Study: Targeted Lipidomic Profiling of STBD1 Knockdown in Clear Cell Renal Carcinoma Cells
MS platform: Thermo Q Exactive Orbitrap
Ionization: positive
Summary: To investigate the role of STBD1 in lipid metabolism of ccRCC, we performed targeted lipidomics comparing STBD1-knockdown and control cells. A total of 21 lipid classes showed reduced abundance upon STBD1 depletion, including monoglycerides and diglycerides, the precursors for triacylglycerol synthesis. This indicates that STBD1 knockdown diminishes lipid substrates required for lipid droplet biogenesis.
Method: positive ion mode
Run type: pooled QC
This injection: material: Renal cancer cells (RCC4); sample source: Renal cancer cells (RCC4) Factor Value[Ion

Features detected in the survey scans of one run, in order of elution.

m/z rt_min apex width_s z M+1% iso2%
667.5277 11.70 1.5e6 8 1 47 13
717.7351 11.73 2.6e7 9 1 52 14
359.3709 11.73 2.7e6 8 2 50 -
787.6693 11.73 2.1e6 9 1 51 15
790.6323 11.73 1.4e6 13 1 47 15
816.6484 11.75 2.7e6 19 1 54 14
643.5278 11.78 3.7e6 8 1 41 10
842.6643 11.78 1.5e6 17 1 54 15
642.5800 11.91 9.3e5 6 1 48 -
832.6640 11.94 2.3e7 8 1 54 16
635.6816 11.94 1.5e6 6 1 42 12
616.5643 11.94 1.3e6 8 1 44 8
848.6376 11.94 9.6e5 8 1 60 20
810.6823 11.97 8.8e6 8 1 54 17
792.6714 11.97 4.1e6 8 1 53 16
1642.3398 11.97 1.2e6 6 1 104 63
630.6187 11.97 1.1e6 6 1 45 10
806.6485 12.02 1.2e7 6 1 50 14
784.6666 12.02 4.4e6 6 1 52 14
463.4484 12.02 3.7e6 6 1 30 5
766.6558 12.02 2.0e6 6 1 50 13
774.6012 12.02 1.0e6 13 1 50 15
668.5957 12.04 3.2e6 8 1 46 12
646.6139 12.04 1.1e6 6 1 50 -
628.6033 12.04 1.1e6 6 1 50 -
815.7009 12.07 1.7e6 13 1 52 15
642.5806 12.10 1.1e6 6 1 44 -
660.6778 12.21 3.5e6 7 1 47 11
834.6799 12.34 8.1e6 6 1 53 16
812.6982 12.34 3.0e6 6 1 51 14
1136.8044 12.34 1.8e6 6 1 69 27
1158.7862 12.34 1.7e6 6 1 68 -
808.6636 12.37 4.0e6 8 1 53 14
786.6817 12.40 2.0e6 6 1 52 16
832.2410 12.42 1.5e8 6 1 81 69
859.2514 12.42 7.4e6 8 - - -
860.2519 12.42 6.5e6 8 1 81 36
873.2676 12.42 9.2e5 9 - - -
656.5955 12.45 9.8e5 6 1 50 -
820.6648 12.56 1.9e6 7 1 50 -
996.7335 12.64 4.2e6 8 1 60 20
974.7517 12.64 3.6e6 8 1 62 20
1216.0668 12.69 3.3e6 8 1 79 34
619.5277 12.72 2.5e7 8 1 40 9
624.6290 12.72 3.0e6 6 1 43 10
579.5352 12.72 2.5e6 6 1 42 9
687.5148 12.72 1.0e6 8 1 45 11
635.5015 12.72 9.3e5 10 1 39 10
647.4590 12.75 4.4e6 6 1 45 10
645.5435 12.80 4.4e6 8 1 45 11
815.7012 12.83 2.8e6 13 1 54 15
670.6112 12.99 1.4e7 8 1 48 12
648.6293 12.99 8.7e6 6 1 46 10
630.6188 12.99 8.2e6 6 1 47 -
1318.2352 12.99 1.5e6 6 1 97 46
860.6956 12.99 1.4e6 6 1 50 15
604.6030 13.04 4.3e6 6 1 47 11
644.5954 13.04 4.3e6 8 1 46 10
622.6137 13.04 3.8e6 8 1 44 9
834.6796 13.07 3.5e7 6 1 52 15
812.6978 13.07 2.0e7 6 1 56 16
794.6870 13.07 1.0e7 6 1 55 15
1646.3711 13.07 3.1e6 6 1 111 64
632.6332 13.07 2.9e6 8 1 47 10
650.6448 13.07 1.5e6 5 1 50 -
850.6552 13.07 1.2e6 6 1 48 29
395.4056 13.07 1.0e6 92 2 55 -
1456.2869 13.07 9.2e5 6 1 96 -
789.8042 13.09 1.8e6 112 1 58 16
802.6327 13.09 1.3e6 8 1 45 14
670.6111 13.17 3.8e6 8 1 47 11
648.6294 13.17 1.7e6 8 - - -
630.6188 13.17 1.5e6 8 1 44 -
948.2870 13.20 1.7e6 8 1 81 45
906.2601 13.23 1.3e8 6 1 86 80
933.2703 13.23 7.1e6 6 1 94 80
947.2863 13.23 1.8e6 8 - - -
565.6400 13.31 1.3e7 8 1 42 9
650.6453 13.36 3.2e6 6 1 48 -
672.6272 13.36 3.2e6 6 1 47 11
836.6963 13.41 6.4e6 6 1 54 16
814.7144 13.41 3.6e6 6 1 54 15
624.6300 13.41 1.5e6 6 1 47 10
646.6119 13.41 1.3e6 6 1 49 -
658.6123 13.57 1.5e6 7 1 47 10
647.5591 13.74 2.2e7 7 1 43 10
1272.1302 13.74 2.0e6 8 1 92 40
607.5667 13.74 1.9e6 7 1 45 -
715.5464 13.74 9.4e5 8 1 39 10
482.9545 13.85 2.3e6 8 2 66 -
980.2793 13.96 1.2e8 6 1 97 91
1007.2890 13.96 5.7e6 6 1 93 87
1021.3048 13.96 1.3e6 10 1 97 78
698.6426 13.98 1.6e6 6 1 53 9
862.7110 14.04 9.3e5 8 1 55 -
672.6266 14.06 1.6e7 7 1 47 12
650.6449 14.06 1.1e7 7 1 48 12
632.6344 14.06 1.1e7 7 1 46 11
1322.2659 14.06 2.3e6 7 1 87 44
830.6640 14.06 1.8e6 8 1 60 16
652.6613 14.42 3.0e6 8 1 46 11
674.6431 14.42 2.8e6 8 1 47 12
1054.2979 14.61 9.9e7 6 1 103 101
1081.3075 14.61 4.1e6 6 1 102 101
1096.3237 14.61 1.0e6 10 1 86 63
700.6590 14.94 1.1e6 7 1 48 11
533.5276 14.97 1.2e6 7 1 36 -
1128.3174 15.10 8.7e7 6 1 108 -
1156.3271 15.10 4.1e6 8 1 94 65
1155.3262 15.10 3.5e6 8 - - -
747.8064 15.13 1.7e6 6 1 67 17
550.5924 15.41 2.4e6 7 1 43 -
880.7175 15.43 5.2e6 6 1 67 21
885.6728 15.43 4.7e6 6 1 70 21
863.6910 15.43 3.4e6 6 1 67 22
1202.3359 15.46 7.7e7 6 1 114 -
1229.3454 15.46 2.6e6 6 1 120 -
775.8377 15.71 1.9e6 6 1 61 -
1276.3559 15.73 6.3e7 7 1 125 -
1304.3658 15.73 2.8e6 7 1 102 75
1303.3658 15.73 2.0e6 7 - - -
575.5038 15.81 1.0e6 10 1 38 -
601.5196 15.84 1.3e6 11 1 44 -
794.7235 15.92 4.6e6 8 1 57 16
768.7080 15.92 3.0e6 6 1 55 16
799.6790 15.92 2.4e6 8 1 49 14
773.6634 15.92 1.5e6 6 1 52 13
820.7392 15.95 2.7e6 10 1 64 19
825.6944 15.95 1.5e6 10 1 59 16
1350.3754 15.97 3.9e7 6 1 132 -
1378.3863 15.97 1.7e6 6 1 117 90
1377.3852 15.97 1.2e6 6 - - -
851.7102 16.00 1.1e6 11 1 66 -
846.7550 16.05 1.9e6 11 1 59 -
369.3517 16.05 1.2e6 6 1 27 -
877.7261 16.05 1.0e6 10 1 54 -
922.7866 16.08 3.0e6 6 1 72 -
872.7708 16.08 2.5e6 8 1 60 20
603.5352 16.08 2.3e6 10 1 45 -
577.5196 16.08 1.9e6 8 1 38 -
896.7710 16.08 1.3e6 6 1 58 -
927.7419 16.08 1.1e6 8 1 61 -
808.7393 16.11 1.7e6 8 1 54 20
948.8024 16.11 1.5e6 8 1 84 -
782.7237 16.11 9.9e5 10 1 57 14
1425.3940 16.16 4.7e7 6 1 118 94
1424.3930 16.16 3.2e7 6 - - -
803.8693 16.16 1.7e7 6 1 58 19
1452.4050 16.16 1.5e6 6 1 118 108
1451.4040 16.16 9.2e5 5 - - -
829.8836 16.19 3.2e6 10 1 57 21
929.7573 16.21 2.2e6 6 1 63 32
903.7420 16.21 1.3e6 11 1 60 -
955.7730 16.21 1.0e6 6 1 67 -
924.8020 16.24 4.4e6 8 1 70 30
898.7862 16.24 3.2e6 8 1 66 -
950.8177 16.24 2.2e6 11 1 71 36
829.7990 16.29 2.8e8 6 1 55 16
822.7551 16.29 2.9e7 7 1 61 21
834.7540 16.29 2.3e7 6 1 59 15
570.5477 16.29 2.0e7 6 1 38 9
828.7931 16.29 2.0e7 6 - - -
796.7395 16.29 1.3e7 6 1 59 17
523.4725 16.29 8.0e6 6 1 39 -
913.8928 16.29 4.5e6 6 1 62 27
1646.5199 16.29 4.3e6 6 1 114 61
899.8772 16.29 3.7e6 6 1 71 -
871.8461 16.29 3.2e6 6 1 68 26
850.7288 16.29 2.2e6 6 1 47 23
569.5418 16.29 2.1e6 6 - - -
856.8105 16.29 2.0e6 6 - - -
549.4880 16.29 2.0e6 7 1 29 -
885.8615 16.29 1.8e6 6 1 69 -
843.8139 16.29 1.5e6 6 1 62 15
833.7487 16.29 1.4e6 6 - - -
857.8282 16.29 1.4e6 6 1 45 -
1640.4786 16.29 1.1e6 6 - - -
848.7705 16.31 2.5e7 6 1 59 21
827.7104 16.31 3.2e6 7 1 52 65
801.6953 16.31 1.4e6 7 1 53 -
551.5042 16.31 9.7e5 7 - - -
1498.4120 16.33 2.1e7 6 1 148 -
874.7863 16.33 1.3e7 9 1 66 23
853.7258 16.33 4.0e6 7 1 54 16
699.6650 16.33 2.0e6 6 1 47 -
1526.4244 16.33 1.1e6 5 1 105 103
900.8019 16.36 5.6e6 9 1 66 24
879.7413 16.36 3.2e6 8 1 60 22
905.7573 16.39 1.9e6 10 1 64 22
810.7549 16.44 2.5e6 6 1 58 -
369.3516 16.44 1.3e6 8 1 29 -
1573.4317 16.47 2.5e7 5 1 123 110
1572.4309 16.47 1.6e7 5 - - -
862.7863 16.47 7.2e6 6 1 55 19
836.7705 16.47 6.0e6 6 1 59 17
888.8019 16.47 3.4e6 6 1 55 -
867.7415 16.47 2.2e6 6 1 64 20
841.7258 16.47 2.0e6 8 1 57 19
893.7572 16.47 1.1e6 8 1 61 20
952.8330 16.49 6.6e6 8 1 68 23
